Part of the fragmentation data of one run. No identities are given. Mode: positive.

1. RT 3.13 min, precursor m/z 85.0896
83.0609:13
83.0497:36
72.0285:21
71.9525:999
69.0705:340
69.0342:160
68.9978:51
68.0502:21
67.0549:24
60.9960:14
58.0658:33
57.0706:12
57.0580:66
57.0342:111
56.9655:614
56.0502:98
55.0186:11
53.0030:51

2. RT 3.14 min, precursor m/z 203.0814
203.0817:259
176.0304:382
159.1127:214
158.0600:361
157.0760:249
149.0232:811
145.0132:999
130.0652:221
122.0194:186
118.0865:285
117.0185:351
102.0917:649
89.0238:520
84.0449:254
72.0814:181
62.0607:260
61.0291:445
60.0451:343

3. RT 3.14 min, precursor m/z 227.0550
210.0397:108
208.0603:201
192.0636:53
182.0448:214
181.0962:58
176.0229:64
170.0814:50
162.0549:157
149.0102:63
142.0862:313
139.0370:55
116.0708:389
84.0813:999
84.0449:189
77.0422:58
70.0658:200
60.0815:71
56.9655:57

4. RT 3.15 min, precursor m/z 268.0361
245.2293:49
197.0556:115
137.0665:52
136.0618:999
133.1043:58
119.0889:91
111.1171:65
110.0715:110
105.0734:211
97.1016:71
93.0371:380
91.0578:507
79.0215:82
77.0423:247
75.0267:172
73.0474:147
61.0111:57
59.0318:73

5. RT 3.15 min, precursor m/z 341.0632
323.0868:229
297.0753:114
271.0913:191
244.1732:115
243.9696:195
243.1702:286
178.0481:204
145.0493:336
136.0618:519
130.0498:112
127.0392:339
122.0239:233
110.0712:230
97.0288:595
91.0394:282
85.0290:999
84.0448:366
70.0656:283

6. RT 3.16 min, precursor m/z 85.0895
83.0497:33
72.0284:18
71.9525:999
71.0735:15
70.0738:15
69.0705:699
69.0342:140
68.9977:39
67.0550:33
58.0658:56
57.0580:135
57.0342:164
56.9655:559
56.0502:162
55.0186:28
53.0029:84

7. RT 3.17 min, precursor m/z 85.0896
83.0498:33
72.0285:17
71.9525:999
71.0736:14
70.0739:16
69.0705:799
69.0342:137
68.9978:34
68.0502:14
67.0549:37
60.9960:15
58.0658:66
57.0581:142
57.0342:141
56.9655:584
56.0502:92
55.0185:11
53.0029:81

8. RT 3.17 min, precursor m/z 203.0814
203.0816:208
176.0303:461
159.1126:243
158.0598:261
149.0233:932
145.0132:999
122.0194:214
118.0865:347
117.0185:359
114.0552:197
102.0917:830
89.0238:553
85.0290:200
84.0449:310
72.0814:195
62.0608:317
61.0291:523
60.0451:421

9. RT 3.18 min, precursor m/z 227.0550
210.0399:67
208.0604:112
182.0448:131
170.0808:46
166.0493:43
162.0548:74
154.0493:44
149.0103:71
142.0862:290
139.0371:48
116.0708:274
91.0579:49
85.0845:47
84.0813:999
84.0449:135
77.0423:55
70.0657:155
60.0814:66

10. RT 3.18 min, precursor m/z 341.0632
323.0863:127
271.0925:213
260.1033:226
243.9690:135
243.1702:377
178.0479:448
176.0232:134
145.0497:289
136.0618:598
127.0391:351
122.0238:267
110.0716:139
97.0291:630
91.0394:143
85.0290:999
84.0812:224
84.0449:457
70.0657:305

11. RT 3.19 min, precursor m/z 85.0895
83.0497:21
72.0285:16
71.9525:639
71.0737:19
70.0739:19
69.0705:999
69.0342:89
68.9979:21
67.0548:31
58.0659:87
57.0580:204
57.0342:113
56.9655:385
56.0502:129
55.0549:13
55.0185:14
53.0030:99

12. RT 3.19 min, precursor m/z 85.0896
83.0496:14
71.9525:569
71.0735:16
70.0738:22
69.0705:999
69.0341:62
68.9978:19
67.0550:29
58.0658:81
57.0580:193
57.0342:76
56.9655:343
56.0502:82
53.0029:74

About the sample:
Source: Glycine max
MS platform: Q Exactive
Method: positive ion mode, Q Exactive, MS2
Study: Glycine max (soybean)-MS2
